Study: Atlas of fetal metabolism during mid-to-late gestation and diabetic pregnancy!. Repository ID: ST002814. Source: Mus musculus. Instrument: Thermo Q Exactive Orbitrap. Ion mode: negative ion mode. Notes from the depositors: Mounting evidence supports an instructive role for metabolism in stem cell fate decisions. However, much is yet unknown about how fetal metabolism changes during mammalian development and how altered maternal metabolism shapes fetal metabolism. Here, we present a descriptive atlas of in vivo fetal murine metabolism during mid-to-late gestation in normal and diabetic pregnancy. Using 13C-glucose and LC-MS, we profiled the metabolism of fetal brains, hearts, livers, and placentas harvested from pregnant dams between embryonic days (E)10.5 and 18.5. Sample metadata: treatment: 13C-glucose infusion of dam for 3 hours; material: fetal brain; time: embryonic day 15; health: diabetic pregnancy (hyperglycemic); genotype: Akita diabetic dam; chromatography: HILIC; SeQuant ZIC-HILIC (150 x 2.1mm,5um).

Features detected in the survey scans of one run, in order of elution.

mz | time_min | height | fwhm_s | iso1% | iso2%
262.1286 | 6.29 | 1.2e5 | 19 | - | -
160.0963 | 6.29 | 9.9e4 | 22 | - | -
135.0240 | 6.29 | 9.5e4 | 19 | - | -
135.0336 | 6.29 | 9.2e4 | 34 | - | -
203.1024 | 6.29 | 8.6e4 | 22 | - | -
225.0367 | 6.29 | 5.1e4 | 12 | - | -
381.2225 | 6.29 | 4.1e4 | 15 | - | -
204.0865 | 6.29 | 4.1e4 | 25 | - | -
544.3060 | 6.29 | 3.9e4 | 12 | - | -
135.0493 | 6.29 | 3.5e4 | 31 | - | -
201.1233 | 6.29 | 3.5e4 | 15 | - | -
206.1019 | 6.29 | 3.4e4 | 38 | - | -
191.0546 | 6.29 | 2.9e4 | 15 | - | -
195.0736 | 6.29 | 2.9e4 | 12 | - | -
94.9915 | 6.29 | 2.8e4 | 50 | - | -
161.0553 | 6.29 | 2.4e4 | 22 | - | -
224.9981 | 6.29 | 2.4e4 | 18 | - | -
542.3270 | 6.29 | 1.9e4 | 12 | - | -
345.0659 | 6.29 | 1.8e4 | 25 | - | -
279.0518 | 6.34 | 2.3e5 | 15 | 10 | -
137.0325 | 6.34 | 1.3e5 | 38 | - | -
326.0714 | 6.34 | 1.1e5 | 28 | - | -
345.1023 | 6.34 | 9.0e4 | 19 | - | -
437.0683 | 6.34 | 5.6e4 | 19 | - | -
325.0398 | 6.34 | 5.1e4 | 31 | - | -
178.1071 | 6.34 | 4.7e4 | 22 | - | -
296.1338 | 6.34 | 4.0e4 | 19 | - | -
406.1467 | 6.34 | 3.7e4 | 12 | - | -
96.0075 | 6.34 | 3.5e4 | 318 | - | -
184.9513 | 6.34 | 3.3e4 | 147 | - | -
321.1119 | 6.34 | 2.9e4 | 13 | - | -
157.0102 | 6.34 | 2.7e4 | 28 | - | -
403.0265 | 6.34 | 2.5e4 | 12 | - | -
293.0482 | 6.34 | 2.3e4 | 18 | - | -
341.0359 | 6.34 | 2.1e4 | 12 | - | -
193.0704 | 6.34 | 2.1e4 | 22 | - | -
158.0444 | 6.34 | 2.1e4 | 15 | - | -
405.0945 | 6.34 | 1.8e4 | 12 | - | -
144.1014 | 6.34 | 1.5e4 | 15 | - | -
174.0393 | 6.39 | 2.1e5 | 41 | 7 | -
335.0488 | 6.39 | 1.2e5 | 19 | - | -
322.0810 | 6.39 | 9.5e4 | 19 | - | -
197.0207 | 6.39 | 7.0e4 | 22 | - | -
278.0554 | 6.39 | 5.8e4 | 15 | - | -
367.1036 | 6.39 | 5.3e4 | 19 | - | -
413.0698 | 6.39 | 4.3e4 | 16 | - | -
267.0243 | 6.39 | 4.1e4 | 15 | - | -
329.0981 | 6.39 | 3.1e4 | 16 | - | -
242.0505 | 6.39 | 3.0e4 | 12 | - | -
168.0168 | 6.39 | 2.7e4 | 15 | - | -
284.1243 | 6.39 | 2.0e4 | 22 | - | -
343.0866 | 6.39 | 1.8e4 | 12 | - | -
74.9922 | 6.39 | 1.7e4 | 41 | - | -
307.0659 | 6.45 | 1.4e5 | 25 | - | -
140.9177 | 6.45 | 7.7e4 | 19 | - | -
142.9157 | 6.45 | 7.6e4 | 22 | - | -
252.9344 | 6.45 | 6.9e4 | 32 | - | -
254.9321 | 6.45 | 6.8e4 | 25 | - | -
282.1183 | 6.45 | 5.1e4 | 25 | - | -
353.0882 | 6.45 | 4.9e4 | 22 | - | -
298.0224 | 6.45 | 3.9e4 | 28 | - | -
252.0535 | 6.45 | 2.9e4 | 22 | - | -
326.0877 | 6.45 | 2.4e4 | 13 | - | -
331.0520 | 6.45 | 2.2e4 | 15 | - | -
332.1240 | 6.45 | 2.1e4 | 13 | - | -
253.0918 | 6.45 | 2.1e4 | 13 | - | -
80.9153 | 6.50 | 2.2e5 | 25 | - | -
78.9173 | 6.50 | 1.8e5 | 29 | - | -
359.0467 | 6.50 | 1.6e5 | 19 | - | -
205.0363 | 6.50 | 1.4e5 | 19 | - | -
146.0806 | 6.50 | 1.3e5 | 22 | - | -
218.0419 | 6.50 | 1.1e5 | 29 | - | -
198.0701 | 6.50 | 9.8e4 | 19 | - | -
269.9610 | 6.50 | 7.7e4 | 22 | - | -
227.1023 | 6.50 | 7.6e4 | 94 | - | -
272.0534 | 6.50 | 6.6e4 | 22 | - | -
377.0572 | 6.50 | 5.3e4 | 22 | - | -
333.0674 | 6.50 | 5.3e4 | 13 | - | -
219.0355 | 6.50 | 3.9e4 | 13 | - | -
303.0006 | 6.50 | 3.8e4 | 13 | - | -
220.0386 | 6.50 | 3.7e4 | 22 | - | -
246.9461 | 6.50 | 3.7e4 | 13 | - | -
265.0012 | 6.50 | 3.5e4 | 16 | - | -
192.9869 | 6.50 | 3.4e4 | 16 | - | -
224.0115 | 6.50 | 2.5e4 | 13 | - | -
357.0311 | 6.50 | 2.5e4 | 19 | - | -
435.0526 | 6.50 | 2.2e4 | 13 | - | -
199.8036 | 6.55 | 2.0e5 | 19 | - | -
160.8404 | 6.55 | 1.8e5 | 16 | - | -
162.8375 | 6.55 | 1.7e5 | 16 | - | -
411.0809 | 6.55 | 9.3e4 | 22 | - | -
254.8810 | 6.55 | 8.0e4 | 26 | - | -
159.5409 | 6.55 | 7.5e4 | 19 | - | -
252.8829 | 6.55 | 7.4e4 | 26 | - | -
271.9589 | 6.55 | 6.9e4 | 22 | - | -
357.0660 | 6.55 | 6.5e4 | 41 | - | -
164.8346 | 6.55 | 6.0e4 | 13 | - | -
132.8663 | 6.55 | 5.4e4 | 32 | - | -
209.9879 | 6.55 | 5.2e4 | 35 | - | -
342.0728 | 6.55 | 4.8e4 | 16 | - | -
283.0289 | 6.55 | 4.6e4 | 28 | - | -
196.0636 | 6.55 | 4.3e4 | 22 | - | -
96.9579 | 6.55 | 4.2e4 | 22 | - | -
201.8005 | 6.55 | 4.1e4 | 13 | - | -
255.8211 | 6.55 | 4.0e4 | 13 | - | -
96.9430 | 6.55 | 3.8e4 | 16 | - | -
257.8179 | 6.55 | 3.5e4 | 13 | - | -
361.0057 | 6.55 | 3.4e4 | 22 | - | -
180.0583 | 6.55 | 3.0e4 | 25 | - | -
211.0821 | 6.55 | 2.7e4 | 16 | - | -
347.1015 | 6.61 | 2.0e5 | 25 | - | -
92.9264 | 6.61 | 9.0e4 | 19 | - | -
94.9235 | 6.61 | 8.0e4 | 19 | - | -
330.9175 | 6.61 | 4.6e4 | 13 | - | -
304.0147 | 6.61 | 4.3e4 | 16 | - | -
214.9953 | 6.61 | 4.3e4 | 22 | - | -
239.1138 | 6.61 | 4.3e4 | 16 | - | -
312.9071 | 6.61 | 4.2e4 | 13 | - | -
134.8633 | 6.61 | 3.5e4 | 22 | - | -
330.0596 | 6.61 | 3.0e4 | 13 | - | -
188.0663 | 6.61 | 2.9e4 | 13 | - | -
270.9274 | 6.61 | 2.7e4 | 13 | - | -
74.9604 | 6.61 | 2.6e4 | 13 | - | -
325.0932 | 6.66 | 2.4e5 | 19 | 16 | -
572.0775 | 6.66 | 1.8e5 | 22 | 22 | -
324.0968 | 6.66 | 7.2e4 | 16 | - | -
327.0852 | 6.66 | 6.8e4 | 41 | - | -
182.8986 | 6.66 | 6.1e4 | 38 | - | -
227.0070 | 6.66 | 6.0e4 | 19 | - | -
330.0180 | 6.66 | 5.4e4 | 13 | - | -
317.1076 | 6.66 | 5.3e4 | 19 | - | -
332.0159 | 6.66 | 5.1e4 | 13 | - | -
338.0612 | 6.66 | 4.6e4 | 13 | - | -
96.9784 | 6.66 | 4.5e4 | 19 | - | -
364.9833 | 6.66 | 4.2e4 | 19 | - | -
360.0286 | 6.66 | 3.8e4 | 13 | - | -
308.0504 | 6.66 | 3.5e4 | 13 | - | -
331.1136 | 6.66 | 2.9e4 | 13 | - | -
262.9949 | 6.71 | 2.6e5 | 19 | - | -
260.9969 | 6.71 | 2.3e5 | 19 | - | -
369.1193 | 6.71 | 1.6e5 | 28 | 19 | -
283.1128 | 6.71 | 1.6e5 | 19 | 20 | -
144.0048 | 6.71 | 1.5e5 | 25 | - | -
160.0599 | 6.71 | 1.5e5 | 19 | - | -
326.0634 | 6.71 | 1.2e5 | 19 | - | -
348.0857 | 6.71 | 1.1e5 | 19 | - | -
442.1200 | 6.71 | 9.0e4 | 28 | - | -
305.0438 | 6.71 | 9.0e4 | 41 | - | -
472.1287 | 6.71 | 8.7e4 | 19 | - | -
227.0321 | 6.71 | 8.5e4 | 29 | - | -
292.0891 | 6.71 | 8.4e4 | 16 | - | -
184.0804 | 6.71 | 8.4e4 | 22 | - | -
355.1038 | 6.71 | 7.2e4 | 25 | - | -
362.0259 | 6.71 | 6.4e4 | 16 | - | -
316.0790 | 6.71 | 6.3e4 | 19 | - | -
289.0787 | 6.71 | 6.1e4 | 16 | - | -
222.0545 | 6.71 | 5.8e4 | 16 | - | -
132.0561 | 6.71 | 5.5e4 | 16 | - | -
259.1223 | 6.71 | 5.4e4 | 16 | - | -
299.9915 | 6.71 | 5.2e4 | 13 | - | -
372.9692 | 6.71 | 5.1e4 | 32 | - | -
269.0145 | 6.71 | 4.4e4 | 19 | - | -
285.5354 | 6.71 | 4.3e4 | 13 | - | -
289.0690 | 6.71 | 3.8e4 | 16 | - | -
290.9897 | 6.71 | 3.5e4 | 22 | - | -
379.0143 | 6.71 | 3.5e4 | 16 | - | -
284.0479 | 6.71 | 2.9e4 | 16 | - | -
161.0076 | 6.76 | 2.6e5 | 32 | - | -
225.0643 | 6.76 | 2.3e5 | 16 | - | -
290.0872 | 6.76 | 2.1e5 | 19 | - | -
210.9302 | 6.76 | 2.1e5 | 29 | - | -
170.9954 | 6.76 | 1.8e5 | 32 | - | -
381.0830 | 6.76 | 1.7e5 | 19 | - | -
381.0296 | 6.76 | 1.6e5 | 25 | - | -
377.1550 | 6.76 | 1.5e5 | 13 | - | -
248.0529 | 6.76 | 1.5e5 | 32 | - | -
185.0110 | 6.76 | 1.5e5 | 19 | - | -
370.1387 | 6.76 | 1.4e5 | 16 | - | -
220.0569 | 6.76 | 1.4e5 | 19 | - | -
285.0444 | 6.76 | 1.3e5 | 22 | - | -
256.0485 | 6.76 | 1.2e5 | 40 | - | -
294.9922 | 6.76 | 1.1e5 | 38 | - | -
363.0211 | 6.76 | 1.0e5 | 19 | - | -
178.0052 | 6.76 | 1.0e5 | 13 | - | -
373.0973 | 6.76 | 9.1e4 | 19 | - | -
192.0499 | 6.76 | 8.7e4 | 16 | - | -
184.0600 | 6.76 | 8.2e4 | 191 | - | -
286.9109 | 6.76 | 8.1e4 | 22 | - | -
244.0218 | 6.76 | 8.1e4 | 29 | - | -
344.0735 | 6.76 | 7.4e4 | 13 | - | -
321.0477 | 6.76 | 6.5e4 | 22 | - | -
245.0059 | 6.76 | 6.5e4 | 29 | - | -
216.0497 | 6.76 | 6.2e4 | 19 | - | -
222.0641 | 6.76 | 6.0e4 | 16 | - | -
311.1074 | 6.76 | 5.5e4 | 19 | - | -
214.0475 | 6.76 | 5.2e4 | 16 | - | -
380.0863 | 6.76 | 4.8e4 | 13 | - | -
209.9327 | 6.76 | 4.8e4 | 22 | - | -
418.1101 | 6.76 | 4.8e4 | 16 | - | -
132.0650 | 6.76 | 4.7e4 | 19 | - | -
118.0324 | 6.76 | 4.6e4 | 19 | - | -
229.0817 | 6.76 | 3.7e4 | 28 | - | -
374.1445 | 6.76 | 3.6e4 | 13 | - | -
186.0870 | 6.76 | 3.5e4 | 19 | - | -
288.9080 | 6.76 | 3.4e4 | 22 | - | -
162.0666 | 6.76 | 3.3e4 | 16 | - | -
263.0874 | 6.76 | 3.0e4 | 13 | - | -
129.0336 | 6.76 | 3.0e4 | 19 | - | -
229.0296 | 6.76 | 2.9e4 | 19 | - | -
390.9797 | 6.76 | 2.8e4 | 19 | - | -
190.9488 | 6.76 | 2.7e4 | 22 | - | -
293.9960 | 6.76 | 2.4e4 | 32 | - | -
72.9916 | 6.76 | 2.4e4 | 79 | - | -
382.9940 | 6.76 | 2.3e4 | 19 | - | -
195.0183 | 6.82 | 2.5e5 | 19 | - | -
377.1286 | 6.82 | 2.4e5 | 16 | - | -
115.0020 | 6.82 | 1.9e5 | 110 | - | -
391.1345 | 6.82 | 1.8e5 | 13 | - | -
74.0232 | 6.82 | 1.8e5 | 19 | - | -
72.0076 | 6.82 | 1.8e5 | 19 | - | -
247.0393 | 6.82 | 1.6e5 | 16 | - | -
300.0844 | 6.82 | 1.6e5 | 16 | - | -
292.0151 | 6.82 | 1.5e5 | 16 | - | -
306.1489 | 6.82 | 1.1e5 | 16 | - | -
395.0109 | 6.82 | 9.9e4 | 16 | - | -
158.0419 | 6.82 | 9.1e4 | 16 | - | -
226.9560 | 6.82 | 8.0e4 | 16 | - | -
274.1763 | 6.82 | 7.6e4 | 19 | - | -
209.0654 | 6.82 | 7.5e4 | 22 | - | -
244.0663 | 6.82 | 6.4e4 | 13 | - | -
247.0493 | 6.82 | 6.3e4 | 13 | - | -
119.0466 | 6.82 | 6.2e4 | 16 | - | -
388.1238 | 6.82 | 6.0e4 | 13 | - | -
183.0301 | 6.82 | 5.5e4 | 19 | - | -
341.0710 | 6.82 | 5.5e4 | 16 | - | -
319.0022 | 6.82 | 5.4e4 | 19 | - | -
368.1232 | 6.82 | 5.1e4 | 22 | - | -
399.1292 | 6.82 | 4.9e4 | 13 | - | -
249.0557 | 6.82 | 4.8e4 | 16 | - | -
195.0878 | 6.82 | 4.4e4 | 22 | - | -
88.0025 | 6.82 | 4.3e4 | 53 | - | -
344.1085 | 6.82 | 4.3e4 | 16 | - | -
378.0956 | 6.82 | 4.2e4 | 19 | - | -
299.0235 | 6.87 | 2.5e5 | 22 | - | -
391.1079 | 6.87 | 2.5e5 | 16 | - | -
381.0709 | 6.87 | 2.5e5 | 25 | - | -
118.0632 | 6.87 | 2.2e5 | 22 | - | -
377.0005 | 6.87 | 1.6e5 | 16 | - | -
118.0366 | 6.87 | 1.5e5 | 19 | - | -
270.1280 | 6.87 | 1.4e5 | 16 | - | -
431.1024 | 6.87 | 1.3e5 | 16 | - | -
328.1235 | 6.87 | 1.2e5 | 16 | - | -
118.0838 | 6.87 | 1.2e5 | 22 | - | -
118.0538 | 6.87 | 1.2e5 | 16 | - | -
429.1388 | 6.87 | 1.1e5 | 16 | - | -
118.0451 | 6.87 | 1.1e5 | 16 | - | -
177.0390 | 6.87 | 9.0e4 | 19 | - | -
398.0972 | 6.87 | 8.6e4 | 13 | - | -
201.0698 | 6.87 | 8.5e4 | 13 | - | -
369.0148 | 6.87 | 7.8e4 | 13 | - | -
449.1129 | 6.87 | 7.2e4 | 16 | - | -
405.0870 | 6.87 | 7.0e4 | 16 | - | -
198.0598 | 6.87 | 6.5e4 | 16 | - | -
292.1026 | 6.87 | 6.1e4 | 16 | - | -
386.0925 | 6.87 | 5.4e4 | 16 | - | -
134.0442 | 6.87 | 5.2e4 | 19 | - | -
395.0619 | 6.87 | 5.1e4 | 16 | - | -
118.0551 | 6.87 | 5.0e4 | 16 | - | -
226.9606 | 6.87 | 5.0e4 | 32 | - | -
178.0706 | 6.87 | 3.5e4 | 47 | - | -
202.0319 | 6.87 | 2.8e4 | 13 | - | -
158.0293 | 6.87 | 2.7e4 | 13 | - | -
190.0308 | 6.92 | 2.5e5 | 19 | 16 | -
282.0504 | 6.92 | 2.4e5 | 16 | - | -
297.9714 | 6.92 | 2.0e5 | 13 | - | -
221.0515 | 6.92 | 2.0e5 | 38 | - | -
443.1194 | 6.92 | 1.8e5 | 19 | - | -
195.0406 | 6.92 | 1.7e5 | 19 | - | -
195.1228 | 6.92 | 1.7e5 | 16 | - | -
314.0176 | 6.92 | 1.5e5 | 21 | - | -
149.0440 | 6.92 | 1.3e5 | 31 | - | -
195.0569 | 6.92 | 1.2e5 | 16 | - | -
309.0928 | 6.92 | 1.2e5 | 16 | - | -
433.1112 | 6.92 | 1.0e5 | 13 | - | -
304.1334 | 6.92 | 8.3e4 | 16 | - | -
118.0530 | 6.92 | 7.1e4 | 19 | - | -
286.9768 | 6.92 | 7.0e4 | 27 | - | -
223.0489 | 6.92 | 6.6e4 | 38 | - | -
366.1194 | 6.92 | 6.2e4 | 13 | - | -
144.0651 | 6.92 | 6.1e4 | 25 | - | -
302.0718 | 6.92 | 5.6e4 | 13 | - | -
332.0432 | 6.92 | 5.0e4 | 19 | - | -
195.0131 | 6.92 | 4.8e4 | 16 | - | -
191.0467 | 6.92 | 4.7e4 | 28 | - | -
221.0656 | 6.92 | 4.0e4 | 13 | - | -
375.1394 | 6.92 | 4.0e4 | 25 | - | -
383.0985 | 6.98 | 2.1e5 | 19 | 25 | -
389.1209 | 6.98 | 1.5e5 | 19 | - | -
334.0800 | 6.98 | 1.4e5 | 19 | - | -
182.9885 | 6.98 | 1.2e5 | 107 | - | -
231.0975 | 6.98 | 1.1e5 | 34 | - | -
282.0639 | 6.98 | 8.3e4 | 22 | - | -
375.1134 | 6.98 | 7.6e4 | 22 | - | -
369.0658 | 6.98 | 6.8e4 | 31 | - | -
382.1021 | 6.98 | 4.7e4 | 16 | - | -
217.1182 | 6.98 | 4.5e4 | 12 | - | -
94.9890 | 6.98 | 3.1e4 | 35 | - | -
320.0642 | 7.03 | 1.8e5 | 19 | - | -
76.9685 | 7.03 | 1.3e5 | 710 | - | -
168.0416 | 7.03 | 1.1e5 | 34 | - | -
427.1245 | 7.03 | 9.8e4 | 15 | - | -
123.9004 | 7.03 | 5.9e4 | 19 | - | -
187.0710 | 7.03 | 3.7e4 | 25 | - | -
249.1225 | 7.08 | 1.8e5 | 18 | - | -
999.1057 | 7.08 | 1.6e5 | 12 | - | -
254.0329 | 7.08 | 9.6e4 | 37 | - | -
253.0123 | 7.08 | 7.9e4 | 21 | - | -
197.9740 | 7.08 | 6.3e4 | 15 | - | -
249.0606 | 7.13 | 2.0e5 | 21 | - | -
756.1522 | 7.13 | 1.7e5 | 18 | - | -
167.9957 | 7.13 | 1.5e5 | 27 | - | -
226.0473 | 7.13 | 1.4e5 | 24 | - | -
182.9352 | 7.13 | 1.3e5 | 36 | - | -
81.9513 | 7.13 | 1.1e5 | 21 | - | -
149.9851 | 7.13 | 1.1e5 | 24 | - | -
294.0275 | 7.13 | 1.1e5 | 24 | - | -
207.9885 | 7.13 | 1.1e5 | 31 | - | -
334.0436 | 7.13 | 8.9e4 | 27 | - | -
152.9942 | 7.13 | 8.3e4 | 21 | - | -
309.1195 | 7.13 | 7.9e4 | 43 | - | -
242.0786 | 7.13 | 7.8e4 | 24 | - | -
272.9988 | 7.13 | 7.0e4 | 31 | - | -
270.0278 | 7.13 | 4.0e4 | 38 | - | -
880.1463 | 7.18 | 2.0e5 | 15 | - | -
106.9791 | 7.18 | 1.2e5 | 18 | - | -
299.1001 | 7.18 | 1.1e5 | 21 | - | -
367.1030 | 7.18 | 1.1e5 | 18 | - | -
96.9759 | 7.18 | 9.6e4 | 304 | - | -
126.9983 | 7.18 | 5.8e4 | 18 | - | -
362.0762 | 7.23 | 2.6e5 | 24 | - | -
315.0491 | 7.23 | 2.5e5 | 24 | - | -
131.0529 | 7.23 | 2.0e5 | 27 | - | -
637.1927 | 7.23 | 1.8e5 | 12 | - | -
423.0933 | 7.23 | 1.6e5 | 15 | - | -
632.1144 | 7.23 | 1.4e5 | 15 | - | -
133.0505 | 7.23 | 1.0e5 | 245 | - | -
128.0059 | 7.23 | 9.8e4 | 18 | - | -
126.0386 | 7.23 | 9.7e4 | 27 | - | -
912.1270 | 7.23 | 8.0e4 | 21 | - | -
366.0838 | 7.23 | 7.4e4 | 39 | - | -
432.1269 | 7.28 | 2.5e5 | 24 | 23 | -
88.0603 | 7.28 | 2.5e5 | 15 | - | -
369.0922 | 7.28 | 2.2e5 | 27 | - | -
299.0311 | 7.28 | 2.1e5 | 21 | - | -
112.9860 | 7.28 | 2.1e5 | 21 | - | -
313.1338 | 7.28 | 1.8e5 | 27 | - | -
174.9882 | 7.28 | 1.8e5 | 18 | - | -
761.1870 | 7.28 | 1.5e5 | 15 | - | -
248.9749 | 7.28 | 1.5e5 | 24 | - | -
278.9974 | 7.28 | 1.4e5 | 27 | - | -
886.2003 | 7.28 | 1.2e5 | 12 | - | -
596.0824 | 7.28 | 9.7e4 | 18 | - | -
550.0662 | 7.28 | 9.2e4 | 15 | - | -
123.0469 | 7.28 | 8.0e4 | 33 | - | -
311.0609 | 7.28 | 6.7e4 | 24 | - | -
184.9872 | 7.28 | 5.3e4 | 98 | - | -
277.0577 | 7.33 | 2.3e5 | 24 | - | -
425.0524 | 7.33 | 2.2e5 | 15 | - | -
127.0051 | 7.33 | 2.1e5 | 12 | - | -
270.0643 | 7.33 | 2.1e5 | 30 | - | -
130.0554 | 7.33 | 2.0e5 | 12 | - | -
402.1628 | 7.33 | 1.7e5 | 18 | - | -
556.1206 | 7.33 | 1.6e5 | 15 | - | -
236.0035 | 7.33 | 1.5e5 | 27 | - | -
88.0411 | 7.33 | 1.4e5 | 18 | - | -
130.0648 | 7.33 | 1.3e5 | 21 | - | -
366.0663 | 7.33 | 1.3e5 | 15 | - | -
322.0878 | 7.33 | 1.3e5 | 12 | - | -
131.0333 | 7.33 | 1.2e5 | 49 | - | -
517.2127 | 7.33 | 8.4e4 | 15 | - | -
767.2422 | 7.33 | 7.4e4 | 15 | - | -
201.0194 | 7.33 | 6.9e4 | 21 | - | -
202.0710 | 7.33 | 6.8e4 | 18 | - | -
182.0645 | 7.33 | 5.6e4 | 36 | - | -
316.1445 | 7.38 | 2.4e5 | 18 | - | -
85.0279 | 7.38 | 2.4e5 | 42 | - | -
88.0417 | 7.38 | 2.1e5 | 18 | - | -
152.0425 | 7.38 | 2.0e5 | 24 | - | -
88.0492 | 7.38 | 1.9e5 | 15 | - | -
392.1997 | 7.38 | 1.7e5 | 18 | - | -
238.0192 | 7.38 | 1.7e5 | 36 | - | -
145.0657 | 7.38 | 1.6e5 | 18 | - | -
562.1760 | 7.38 | 1.4e5 | 15 | - | -
304.0776 | 7.38 | 1.4e5 | 18 | - | -
353.0946 | 7.38 | 1.3e5 | 15 | - | -
88.0175 | 7.38 | 1.3e5 | 15 | - | -
341.1485 | 7.38 | 1.0e5 | 21 | - | -
114.0262 | 7.38 | 8.8e4 | 15 | - | -
145.0488 | 7.38 | 8.5e4 | 24 | - | -
125.0339 | 7.38 | 8.4e4 | 24 | - | -
